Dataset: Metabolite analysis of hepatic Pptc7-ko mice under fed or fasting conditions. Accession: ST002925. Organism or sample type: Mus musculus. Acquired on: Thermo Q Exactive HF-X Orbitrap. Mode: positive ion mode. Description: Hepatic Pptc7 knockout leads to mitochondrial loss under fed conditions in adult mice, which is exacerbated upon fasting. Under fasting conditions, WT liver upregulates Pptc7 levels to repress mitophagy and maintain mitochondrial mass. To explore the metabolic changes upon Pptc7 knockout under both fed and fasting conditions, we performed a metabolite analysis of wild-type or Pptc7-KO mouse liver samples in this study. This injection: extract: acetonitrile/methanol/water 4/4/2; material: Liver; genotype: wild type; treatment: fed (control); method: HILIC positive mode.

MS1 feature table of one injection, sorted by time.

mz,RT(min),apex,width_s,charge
74.097,10.80,8.8e5,12,-
327.155,10.80,3.6e5,4,-
152.071,10.80,2.3e5,7,-
150.095,10.81,1.2e6,10,-
104.993,10.81,4.9e5,5,-
90.092,10.81,4.7e5,28,-
620.100,10.81,4.3e5,3,-
111.056,10.81,4.1e5,5,-
177.039,10.81,3.9e5,4,-
375.053,10.81,2.8e5,4,-
233.113,10.82,2.3e6,5,1
128.082,10.82,2.2e6,4,-
130.061,10.82,1.5e6,4,-
314.160,10.82,1.2e6,6,1
218.114,10.82,9.8e5,4,-
721.507,10.82,8.7e5,7,1
808.539,10.82,7.9e5,4,1
87.045,10.82,7.8e5,5,-
263.171,10.82,7.2e5,4,-
224.070,10.82,6.8e5,4,-
381.159,10.82,6.0e5,7,-
370.098,10.82,5.6e5,4,-
261.127,10.82,2.2e5,13,-
86.061,10.83,2.0e6,5,-
386.217,10.83,1.9e6,5,1
145.661,10.83,3.9e5,4,-
396.168,10.83,3.8e5,4,-
348.202,10.83,3.8e5,5,-
146.526,10.83,3.7e5,4,-
896.126,10.83,2.2e5,4,-
163.071,10.84,1.5e6,5,-
611.027,10.84,4.3e5,5,-
305.134,10.84,2.9e5,3,-
358.186,10.84,2.3e5,7,-
347.156,10.85,1.5e6,4,1
380.155,10.85,8.6e5,5,-
766.517,10.85,6.0e5,4,1
699.115,10.85,4.8e5,4,-
148.093,10.85,3.4e5,9,-
261.102,10.85,2.7e5,7,-
576.199,10.85,2.4e5,3,-
360.202,10.86,2.5e6,5,1
97.029,10.86,1.2e6,3,-
332.156,10.86,9.4e5,4,-
642.094,10.86,6.4e5,3,-
874.146,10.86,5.1e5,5,1
87.056,10.86,4.3e5,6,-
307.033,10.86,3.5e5,5,-
251.124,10.86,3.5e5,5,-
758.569,10.86,2.8e5,11,-
605.017,10.86,2.6e5,5,-
292.982,10.86,2.4e5,4,-
809.012,10.87,2.0e6,4,1
187.108,10.87,1.9e6,5,1
426.992,10.87,7.6e5,5,-
567.062,10.87,6.7e5,4,1
341.146,10.87,3.9e5,3,-
672.105,10.87,3.2e5,3,-
252.108,10.87,2.3e5,9,-
88.076,10.88,1.5e6,3,-
117.066,10.88,1.4e6,3,-
219.098,10.88,1.0e6,5,-
150.076,10.88,1.0e6,4,-
247.129,10.88,6.1e5,5,-
552.063,10.89,2.5e6,4,1
149.058,10.89,1.7e6,5,-
810.506,10.89,1.2e6,5,1
144.102,10.89,1.2e6,7,-
131.034,10.89,8.6e5,5,-
85.029,10.89,6.7e5,5,-
147.620,10.89,6.0e5,3,-
148.503,10.89,5.8e5,3,-
132.054,10.89,5.4e5,5,-
125.071,10.89,3.4e5,16,-
172.061,10.89,3.0e5,5,-
328.139,10.90,1.2e6,6,1
249.108,10.90,9.8e5,5,-
260.161,10.90,4.0e5,5,-
289.176,10.90,3.5e5,12,-
272.080,10.91,5.8e5,5,-
226.038,10.91,4.0e5,6,-
172.072,10.92,9.6e5,4,-
74.024,10.92,4.1e5,5,-
700.099,10.92,3.9e5,5,-
99.056,10.92,2.8e5,12,-
256.093,10.92,2.3e5,4,-
198.124,10.93,2.9e6,5,1
234.087,10.93,2.5e6,4,1
88.040,10.93,2.4e6,5,-
374.129,10.93,1.6e6,3,1
116.071,10.93,1.2e6,11,-
315.130,10.93,7.3e5,6,1
332.562,10.93,7.0e5,4,2
130.086,10.93,6.6e5,5,-
379.085,10.93,5.6e5,3,-
154.134,10.93,4.3e5,5,-
116.035,10.93,4.0e5,7,-
542.069,10.93,3.8e5,4,-
291.155,10.93,3.6e5,6,-
462.092,10.93,3.5e5,3,-
724.084,10.93,2.2e5,3,-
686.099,10.94,3.0e6,3,1
257.090,10.94,3.0e6,3,1
124.087,10.94,1.3e6,7,-
284.126,10.94,1.0e6,4,1
276.119,10.94,4.8e5,5,-
564.051,10.94,4.1e5,3,-
379.128,10.94,3.4e5,4,-
428.205,10.94,2.9e5,3,-
243.109,10.94,2.4e5,3,-
439.142,10.94,2.3e5,2,-
168.077,10.95,6.1e5,10,-
132.066,10.95,5.6e5,10,-
120.048,10.95,3.6e5,10,-
250.093,10.95,2.2e5,7,-
298.097,10.96,2.1e6,5,1
120.066,10.96,1.1e6,5,-
260.053,10.96,8.8e5,5,-
144.066,10.96,5.4e5,5,-
145.061,10.97,1.4e6,4,-
124.087,10.97,1.3e6,2,-
347.156,10.97,9.3e5,4,-
134.081,10.97,9.2e5,11,-
101.071,10.97,8.1e5,4,-
130.086,10.98,1.2e6,3,1
242.115,10.98,9.0e5,5,1
318.155,10.98,5.5e5,5,-
392.149,10.98,4.8e5,6,1
230.248,10.98,4.3e5,15,-
351.059,10.98,2.6e5,4,-
117.066,10.99,2.7e6,9,1
234.134,10.99,1.6e6,6,1
157.061,10.99,1.0e6,10,1
559.159,10.99,1.0e6,4,1
261.144,10.99,3.6e5,7,-
637.136,10.99,3.6e5,5,-
386.026,10.99,2.8e5,5,-
69.045,10.99,2.5e5,20,-
247.094,11.00,2.1e6,4,-
258.109,11.00,1.3e6,5,1
717.116,11.00,1.0e6,4,1
335.074,11.00,9.8e5,4,1
258.134,11.00,5.2e5,5,-
351.096,11.00,5.0e5,4,-
323.145,11.00,4.9e5,4,-
348.489,11.00,4.6e5,4,-
190.107,11.00,4.1e5,7,-
347.646,11.00,3.6e5,4,-
401.214,11.01,1.9e6,9,1
266.088,11.01,1.8e6,5,1
243.145,11.01,1.3e6,4,1
335.145,11.01,1.3e6,5,1
124.087,11.01,1.2e6,6,-
129.066,11.01,1.0e6,5,1
289.151,11.01,7.4e5,4,-
274.104,11.01,2.9e5,4,-
305.171,11.01,2.7e5,3,-
405.144,11.01,2.6e5,5,-
213.123,11.01,2.4e5,14,-
689.065,11.01,2.3e5,5,-
305.145,11.01,2.3e5,3,-
164.092,11.02,1.1e6,5,1
219.134,11.02,4.4e5,7,-
231.069,11.02,4.1e5,4,-
146.081,11.02,3.9e5,12,-
130.159,11.02,3.8e5,34,-
473.265,11.02,3.3e5,11,-
137.059,11.02,2.9e5,7,-
361.205,11.02,2.7e5,5,-
245.124,11.02,2.6e5,4,-
392.034,11.02,2.4e5,4,-
114.067,11.03,2.6e6,20,-
106.087,11.03,2.4e6,14,-
100.087,11.03,2.4e6,11,-
157.074,11.03,1.3e6,4,1
104.071,11.03,1.1e6,5,-
178.107,11.03,7.8e5,9,-
126.022,11.03,7.4e5,9,-
133.032,11.03,6.2e5,4,-
95.061,11.03,4.0e5,7,-
144.077,11.03,3.7e5,3,-
120.081,11.03,2.9e5,14,-
112.087,11.03,2.7e5,7,-
131.082,11.04,3.1e6,6,1
111.056,11.04,2.8e6,6,1
74.097,11.04,1.0e6,7,1
262.129,11.04,9.4e5,6,1
150.058,11.04,6.4e5,4,-
116.107,11.04,4.5e5,20,-
268.129,11.04,2.2e5,4,-
360.201,11.05,1.3e6,5,-
108.056,11.05,8.4e5,7,-
266.123,11.05,4.3e5,5,-
189.123,11.05,4.0e5,7,-
367.066,11.05,3.6e5,11,-
229.118,11.05,3.5e5,11,-
724.508,11.05,2.7e5,5,-
416.155,11.05,2.4e5,11,-
389.178,11.05,2.3e5,5,-
227.103,11.06,1.9e6,3,1
134.118,11.06,1.2e6,7,-
144.982,11.06,8.8e5,5,-
721.507,11.06,8.3e5,13,1
288.253,11.06,6.8e5,5,1
504.025,11.06,6.3e5,3,-
708.512,11.06,6.2e5,4,1
186.087,11.06,5.1e5,3,-
177.064,11.06,4.7e5,3,-
345.106,11.06,4.4e5,3,-
263.160,11.06,3.6e5,5,-
460.269,11.06,3.5e5,7,1
146.980,11.06,3.4e5,6,-
750.522,11.06,3.2e5,6,1
274.129,11.06,2.4e5,5,-
394.171,11.06,2.3e5,5,-
332.145,11.07,1.6e6,4,-
112.051,11.07,1.2e6,4,-
273.085,11.07,4.2e5,3,-
346.040,11.07,3.4e5,4,-
288.144,11.07,2.2e5,5,-
631.150,11.08,2.6e6,4,1
347.156,11.08,1.3e6,4,1
653.132,11.08,6.4e5,4,1
142.939,11.08,3.8e5,5,-
378.212,11.08,3.3e5,7,-
665.460,11.08,2.5e5,11,-
183.965,11.08,2.5e5,5,-
382.153,11.09,2.7e6,5,1
738.522,11.09,1.6e6,7,1
824.523,11.09,6.8e5,3,1
303.829,11.09,6.2e5,6,-
538.084,11.09,5.7e5,4,-
304.517,11.09,5.5e5,4,-
319.114,11.09,4.3e5,3,-
185.092,11.09,4.0e5,5,-
346.185,11.09,3.0e5,7,-
337.193,11.09,2.5e5,4,-
361.183,11.09,2.4e5,4,-
98.061,11.10,2.0e6,6,1
184.058,11.10,6.1e5,4,-
412.163,11.10,6.0e5,4,1
163.073,11.10,3.2e5,5,-
193.155,11.10,2.6e5,7,-
236.149,11.10,2.2e5,4,-
752.501,11.11,7.7e5,4,1
113.071,11.11,7.0e5,5,-
216.063,11.11,3.7e5,5,-
70.066,11.11,2.7e5,6,-
303.896,11.11,2.5e5,4,-
72.045,11.12,8.1e5,4,-
98.058,11.12,4.8e5,7,-
348.201,11.12,3.1e5,6,-
460.130,11.12,3.1e5,4,-
241.050,11.12,2.3e5,4,-
504.259,11.12,2.2e5,5,-
114.067,11.13,1.7e6,6,-
198.085,11.13,1.4e6,3,-
303.155,11.13,5.5e5,5,-
111.056,11.14,1.3e6,5,-
77.080,11.14,1.3e6,4,1
134.118,11.14,1.2e6,39,-
126.022,11.14,7.9e5,31,-
191.066,11.14,5.2e5,6,-
157.074,11.14,4.4e5,4,-
227.064,11.14,2.4e5,5,-
203.103,11.15,1.5e6,5,1
173.092,11.15,8.0e5,7,-
304.518,11.15,7.8e5,3,-
276.119,11.15,5.9e5,5,-
250.111,11.15,3.3e5,3,-
559.095,11.15,2.7e5,4,-
76.119,11.15,2.4e5,4,-
444.032,11.16,1.0e6,4,1
347.025,11.16,7.8e5,5,-
590.090,11.16,6.6e5,3,-
369.007,11.16,3.2e5,5,-
271.165,11.16,2.3e5,5,-
97.029,11.17,1.3e6,3,-
671.061,11.17,7.1e5,4,1
118.402,11.17,3.8e5,3,-
117.773,11.17,3.7e5,3,-
649.079,11.18,1.8e6,4,1
82.066,11.18,1.7e6,4,1
128.071,11.18,1.6e6,5,-
119.084,11.18,1.3e6,5,-
69.034,11.18,5.0e5,4,-
80.050,11.18,4.9e5,4,-
97.029,11.19,1.5e6,3,-
134.081,11.19,7.4e5,6,-
198.089,11.19,4.2e5,4,-
332.170,11.20,2.9e6,4,1
233.150,11.20,2.2e6,4,1
244.094,11.20,1.3e6,4,-
905.078,11.20,4.8e5,3,-
927.058,11.20,3.9e5,3,-
532.291,11.20,3.2e5,4,-
306.129,11.20,2.7e5,5,-
152.071,11.20,2.5e5,6,-
603.024,11.21,2.7e6,4,1
422.036,11.21,2.3e6,3,-
581.042,11.21,1.0e6,3,-
320.170,11.21,1.0e6,3,-
729.045,11.21,7.4e5,3,-
625.006,11.21,3.7e5,4,-
176.128,11.21,3.5e5,4,-
618.995,11.21,2.3e5,3,-
240.090,11.23,4.7e5,8,-
76.040,11.23,4.3e5,24,-
809.012,11.23,3.0e5,2,-
522.203,11.23,2.4e5,4,-
84.081,11.23,2.3e5,8,-
220.082,11.23,2.2e5,5,-
85.029,11.24,3.9e5,8,-
378.116,11.24,2.2e5,6,-
161.065,11.25,5.5e5,6,-
163.170,11.25,4.0e5,3,-
450.019,11.26,2.7e6,5,1
855.066,11.26,1.4e6,3,1
877.044,11.26,3.5e5,3,-
162.619,11.27,2.9e6,4,-
161.608,11.27,2.9e6,4,-
184.095,11.27,2.3e6,5,-
175.108,11.27,1.1e6,6,-
103.039,11.28,1.9e6,7,-
102.092,11.28,1.4e6,8,-
776.083,11.29,9.0e5,3,1
654.060,11.29,5.4e5,3,-
798.064,11.29,3.3e5,3,-
371.036,11.30,1.2e6,4,-
697.101,11.30,8.9e5,3,-
262.103,11.30,5.3e5,5,-
622.032,11.30,4.2e5,3,-
521.068,11.31,1.3e6,3,-
276.144,11.31,7.5e5,5,-
543.050,11.31,4.9e5,3,-
180.087,11.31,3.1e5,3,-
244.129,11.31,2.3e5,5,-
98.985,11.32,2.8e6,3,-
140.011,11.32,2.4e6,3,-
195.003,11.32,2.2e6,3,-
345.034,11.32,1.8e6,3,-
192.050,11.32,1.2e6,4,-
564.110,11.32,4.9e5,4,-
250.998,11.32,4.7e5,3,-
190.048,11.32,3.9e5,2,-
388.998,11.32,3.6e5,4,-
332.157,11.32,3.1e5,4,-
746.098,11.33,1.2e6,4,1
270.110,11.33,4.2e5,6,-
216.985,11.33,3.2e5,4,-
350.181,11.33,2.7e5,3,-
130.050,11.34,2.3e6,7,1
302.063,11.34,8.1e5,4,-
284.053,11.34,6.5e5,6,-
84.045,11.34,5.0e5,6,-
178.108,11.34,2.8e5,5,-
171.077,11.34,2.4e5,5,-
205.126,11.34,2.3e5,23,-
332.170,11.35,3.1e6,5,1
304.175,11.35,1.7e6,8,1
247.094,11.35,1.1e6,6,-
128.071,11.35,9.7e5,4,-
766.517,11.35,7.4e5,4,1
160.097,11.35,5.8e5,6,-
708.511,11.35,4.8e5,4,1
303.155,11.35,4.7e5,4,-
344.134,11.35,4.3e5,4,1
348.165,11.35,3.6e5,4,-
309.094,11.35,3.4e5,8,-
294.040,11.35,3.0e5,2,-
460.269,11.35,2.7e5,6,-
220.081,11.35,2.5e5,4,-
750.520,11.35,2.4e5,4,-
138.055,11.35,2.2e5,10,-
152.071,11.36,1.9e6,5,1
606.085,11.36,1.6e6,4,1
431.119,11.36,1.5e6,3,1
282.100,11.36,1.4e6,4,1
444.032,11.36,1.2e6,4,1
212.095,11.36,5.2e5,6,-
643.092,11.36,4.8e5,6,1
309.129,11.36,4.8e5,8,-
69.034,11.36,4.3e5,4,-
186.087,11.36,3.9e5,4,-
453.101,11.36,3.9e5,3,-
318.154,11.36,3.4e5,4,-
229.118,11.36,3.0e5,4,-
821.139,11.36,2.7e5,3,-
176.103,11.36,2.5e5,5,-
372.142,11.36,2.2e5,4,-
106.087,11.37,1.2e6,5,-
252.108,11.37,1.1e6,4,1
184.090,11.37,3.0e5,5,-
172.072,11.38,1.6e6,3,-
116.071,11.38,1.0e6,6,-
148.097,11.38,8.3e5,5,-
234.097,11.38,4.4e5,4,-
254.019,11.38,4.0e5,4,-
275.135,11.38,2.7e5,3,-
272.017,11.38,2.3e5,51,-
